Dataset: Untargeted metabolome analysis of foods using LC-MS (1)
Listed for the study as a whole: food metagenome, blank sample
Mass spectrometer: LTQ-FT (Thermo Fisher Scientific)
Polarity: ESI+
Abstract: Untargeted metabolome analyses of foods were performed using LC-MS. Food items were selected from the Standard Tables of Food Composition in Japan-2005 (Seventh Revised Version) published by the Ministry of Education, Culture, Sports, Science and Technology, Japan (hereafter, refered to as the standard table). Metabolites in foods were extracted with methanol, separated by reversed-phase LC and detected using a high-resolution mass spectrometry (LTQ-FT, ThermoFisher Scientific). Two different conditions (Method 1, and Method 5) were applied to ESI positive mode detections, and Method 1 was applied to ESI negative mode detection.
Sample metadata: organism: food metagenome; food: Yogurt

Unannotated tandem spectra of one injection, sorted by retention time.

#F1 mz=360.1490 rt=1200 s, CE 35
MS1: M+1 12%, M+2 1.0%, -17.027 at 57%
342.9825 100
324.9343 20
306.7035 10
180.8722 2

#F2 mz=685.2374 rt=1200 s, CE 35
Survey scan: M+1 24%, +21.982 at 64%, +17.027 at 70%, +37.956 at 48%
649.0273 100
468.8508 75
667.3856 50
668.6556 45
325.1265 38
487.2943 33
626.2861 26
343.1577 17
587.4744 15
423.9306 12

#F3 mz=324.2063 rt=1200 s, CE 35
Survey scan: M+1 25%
268.1562 100
212.0963 2

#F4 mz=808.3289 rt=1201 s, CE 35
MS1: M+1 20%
676.2560 100
658.3315 48
640.3536 31
577.2346 13
541.3149 8
790.3562 7
604.0255 5
772.3632 5
648.3683 5
791.3304 4
622.2885 4
463.1888 3
737.3646 3
546.8202 3
589.5024 3
605.0298 3
773.5601 3
535.5079 3
641.1716 3
595.5017 3
789.7157 3
462.3470 3
710.2245 2
413.4973 2
385.3787 2
403.0003 2
526.5623 2
500.3951 2

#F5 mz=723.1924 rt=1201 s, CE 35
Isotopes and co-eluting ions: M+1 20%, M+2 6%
381.1343 100
545.0864 47
605.7740 38
410.3320 35
573.5524 35
585.9071 17
637.7264 8

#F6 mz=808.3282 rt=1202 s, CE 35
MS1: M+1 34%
676.3681 100
658.2028 36
577.2204 21
559.4551 17
791.3652 16
640.6073 11
541.4107 9
790.5677 9
639.9786 8
495.9453 7
772.3953 4
737.4966 3
648.0662 3
361.4471 3
526.2971 3
534.9969 3
456.2378 3
622.4322 3
631.2764 3
454.0439 2
522.6793 2
444.2782 2
606.5427 2
623.4175 2
558.7770 2
488.2830 2

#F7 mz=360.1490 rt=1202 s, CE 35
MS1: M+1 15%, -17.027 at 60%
343.9183 100
325.8633 13
252.7677 7
207.0611 6
244.0844 5
241.0127 3

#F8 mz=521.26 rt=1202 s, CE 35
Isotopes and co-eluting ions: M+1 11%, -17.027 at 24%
503.3258 100
416.0752 38
321.1591 30
398.1517 20
215.9869 18
303.3018 14
486.3290 9
201.1003 6
234.1750 6
504.3300 5
485.4599 5
381.1475 3
467.8633 3
489.8099 3
399.2341 3
173.1656 3
468.6683 2
304.1942 2
286.1803 2
200.1992 2

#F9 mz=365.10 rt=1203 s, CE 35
305.1290 100
347.2069 86
247.0325 37
203.0963 14
185.0498 7
265.1503 5
275.1905 4
245.0675 4
329.2081 3

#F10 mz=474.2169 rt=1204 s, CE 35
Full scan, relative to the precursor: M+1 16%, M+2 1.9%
324.8754 100
343.0258 54
162.8989 31
180.7938 6
306.9138 6
270.9289 5
342.3045 5
288.9374 4
465.3537 3
144.9895 3

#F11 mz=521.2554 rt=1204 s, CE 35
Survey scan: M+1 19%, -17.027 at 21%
503.3427 100
321.1160 28
416.2126 24
398.2427 20
216.0833 11
303.2225 10
504.3028 7
485.3737 7
200.9863 6
486.3198 5
234.0999 4
489.9616 4
468.3091 4
199.0204 2
304.1195 2
286.1335 2

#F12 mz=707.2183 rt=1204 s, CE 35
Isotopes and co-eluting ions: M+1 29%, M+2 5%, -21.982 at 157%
365.1701 100
366.2186 33

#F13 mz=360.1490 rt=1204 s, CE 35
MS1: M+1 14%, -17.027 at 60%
343.9714 100
325.8897 32
343.0831 24
301.1290 10
241.0163 10
289.8485 8
149.1303 5
316.9401 4
311.8822 4
281.0082 3
330.7717 3
163.8183 3
191.1226 3
352.3571 3
270.8714 2
333.0404 2

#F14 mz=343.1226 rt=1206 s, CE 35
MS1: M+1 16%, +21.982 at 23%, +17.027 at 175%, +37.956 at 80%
325.1234 100
331.6526 38
162.9089 18
327.0983 17
180.8611 10
328.1748 5
323.0524 5
306.6691 4
309.7397 4
268.3268 4
202.9503 3
280.7812 2
259.1593 2
338.2012 2
289.2325 2
270.8920 2

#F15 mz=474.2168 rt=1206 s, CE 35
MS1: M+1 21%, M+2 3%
324.9224 100
342.9959 45
162.8841 32
271.2227 5
456.0574 5
324.2003 3
288.8745 2

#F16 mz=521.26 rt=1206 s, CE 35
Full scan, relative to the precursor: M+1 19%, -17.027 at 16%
503.2667 100
416.1694 37
321.1266 37
398.2259 25
303.1885 13
216.1375 12
486.3908 11
201.0031 8
234.0831 8
504.2645 7
468.2664 6
485.3077 4
288.1873 2

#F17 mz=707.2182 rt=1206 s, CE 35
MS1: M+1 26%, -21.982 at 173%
365.2185 100
689.0170 20
366.1575 19
690.1354 5
384.8901 3

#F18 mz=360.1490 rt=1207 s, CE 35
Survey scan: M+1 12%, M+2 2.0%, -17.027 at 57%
343.9377 100
342.7935 23
325.9485 16
307.7235 10
300.8010 9
351.8719 7
271.2611 6
353.3115 5
240.2148 3
168.0528 3
324.9631 2
272.0822 2
129.0464 2

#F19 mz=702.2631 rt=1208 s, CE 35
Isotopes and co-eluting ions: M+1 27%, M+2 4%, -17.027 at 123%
693.0577 100
572.1194 45
582.5114 38
685.1595 36
342.9869 35
356.0784 33
634.9514 23
499.1171 22
652.4187 19
355.0986 11
617.3152 10
359.7092 10
667.1329 6

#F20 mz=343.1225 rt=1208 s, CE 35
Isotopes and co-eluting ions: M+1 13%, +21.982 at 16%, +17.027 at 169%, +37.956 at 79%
324.8693 100
162.8197 12
327.1655 9
270.7056 3
334.8999 2
315.8823 2

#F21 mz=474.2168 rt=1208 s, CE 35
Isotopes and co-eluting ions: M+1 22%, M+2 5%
324.9065 100
343.1012 44
162.9233 25
456.1864 8
306.8210 5
323.8873 5
180.8449 5
144.9508 4
270.8861 4
465.1965 2
315.2053 2

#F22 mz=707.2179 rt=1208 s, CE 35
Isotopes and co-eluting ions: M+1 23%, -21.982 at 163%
365.1769 100
366.1771 43
507.3718 2

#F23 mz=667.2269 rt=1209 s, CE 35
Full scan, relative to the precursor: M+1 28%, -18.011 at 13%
649.0381 100
324.2042 67
504.8093 63
466.3175 53
324.8091 45
556.1360 40
441.3293 16
650.5704 14
281.3214 12

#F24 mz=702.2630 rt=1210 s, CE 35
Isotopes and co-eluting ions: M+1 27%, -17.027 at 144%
638.8828 100
551.9247 29
343.7666 28

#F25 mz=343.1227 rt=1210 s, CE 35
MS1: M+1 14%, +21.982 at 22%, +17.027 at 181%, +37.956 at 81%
324.9938 100
162.9955 5
308.0850 4
323.2170 3
180.8610 3
314.6647 3
306.9008 2

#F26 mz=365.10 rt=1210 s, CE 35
305.0984 100
347.1933 91
246.9895 26
185.0843 12
202.9693 12
306.2685 5
265.0499 5
245.1467 4
275.0135 3

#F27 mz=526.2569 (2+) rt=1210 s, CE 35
517.9814 100
476.5526 36
517.2227 25
773.6843 17
508.6760 13
774.5219 12
444.0364 11
278.8352 11
509.4523 8
469.9723 7
904.7053 7
495.6016 6
469.2390 6
411.6249 6
378.6639 6
757.6185 6
703.5769 5
755.5688 5
396.4641 5
467.2032 4
850.4636 4
403.3120 4
491.3306 4
369.4872 4
499.5597 3
460.3733 3
418.2881 3
631.6670 3
587.7242 3
417.0932 3
470.8476 3
414.9377 3
730.7183 3
905.5330 3
439.3282 3
354.3625 3

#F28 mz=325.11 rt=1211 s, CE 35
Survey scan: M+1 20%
268.1880 100
269.1716 22
210.0201 3
212.1761 2

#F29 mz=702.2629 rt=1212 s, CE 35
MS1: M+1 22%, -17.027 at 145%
530.5925 100
622.2509 83
304.3409 49
684.7421 18

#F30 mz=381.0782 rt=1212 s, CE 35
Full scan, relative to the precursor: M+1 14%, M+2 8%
249.2393 100
348.4088 39
291.1061 38
257.2783 36
365.2298 31
218.0047 29
362.7891 26
336.6660 24
263.1521 23
119.9819 17
351.2015 13
202.9102 12
252.9780 12
269.1626 12
272.0933 9
234.2790 8
321.9398 7
340.2657 5
219.0751 5

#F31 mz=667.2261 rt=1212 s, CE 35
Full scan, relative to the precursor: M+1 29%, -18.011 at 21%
649.7581 100
648.7820 70
662.3929 60
423.4257 48
325.0253 45
505.0394 32
546.9736 30
467.1062 24
390.2316 18

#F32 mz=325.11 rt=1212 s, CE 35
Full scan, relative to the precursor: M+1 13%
268.1712 100
269.1646 39
162.8941 5
210.0705 3
212.0684 3

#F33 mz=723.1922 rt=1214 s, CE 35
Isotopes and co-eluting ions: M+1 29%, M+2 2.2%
705.0570 100
333.2565 69
381.2303 69
603.2093 27
658.4133 13

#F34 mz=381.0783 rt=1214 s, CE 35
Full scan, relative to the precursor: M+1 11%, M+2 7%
363.0898 100
290.9556 40
265.2000 37
337.3810 35
349.3794 35
305.1065 22
321.2576 21
334.7640 19
156.1821 19
374.6927 17
291.7354 5

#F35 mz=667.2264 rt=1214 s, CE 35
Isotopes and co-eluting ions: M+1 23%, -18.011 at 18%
496.3903 100
495.0821 46
612.8410 37
236.9342 36
649.4676 31
505.1052 27
504.1968 18
467.1981 13

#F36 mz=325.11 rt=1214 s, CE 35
268.1325 100
269.2669 33
212.0909 2

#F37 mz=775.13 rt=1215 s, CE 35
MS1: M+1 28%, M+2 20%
739.1415 100
559.2863 54
411.9753 33
251.1724 26
523.2684 19
496.4628 19
603.7062 17
470.5330 16
541.2987 14
531.4606 13
446.3617 12
298.9014 9

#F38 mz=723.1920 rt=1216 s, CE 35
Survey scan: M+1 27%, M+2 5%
381.0992 100
658.6664 37
632.2130 35
306.7830 31
560.9489 30
267.2230 25
704.5408 24

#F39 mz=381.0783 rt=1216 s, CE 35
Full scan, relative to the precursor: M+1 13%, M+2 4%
363.1671 100
290.1058 59
371.8521 56
360.0052 39
321.8889 28
297.0949 24
345.2366 21
323.1235 20
291.1149 17
305.0788 16
231.2819 15
295.1234 13
319.3312 12
259.1037 10
251.2248 10
249.0073 8
292.8940 8
264.9676 7

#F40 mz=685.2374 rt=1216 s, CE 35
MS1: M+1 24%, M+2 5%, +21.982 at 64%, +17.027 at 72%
342.9724 100
344.1232 69
587.7527 56
482.8348 20
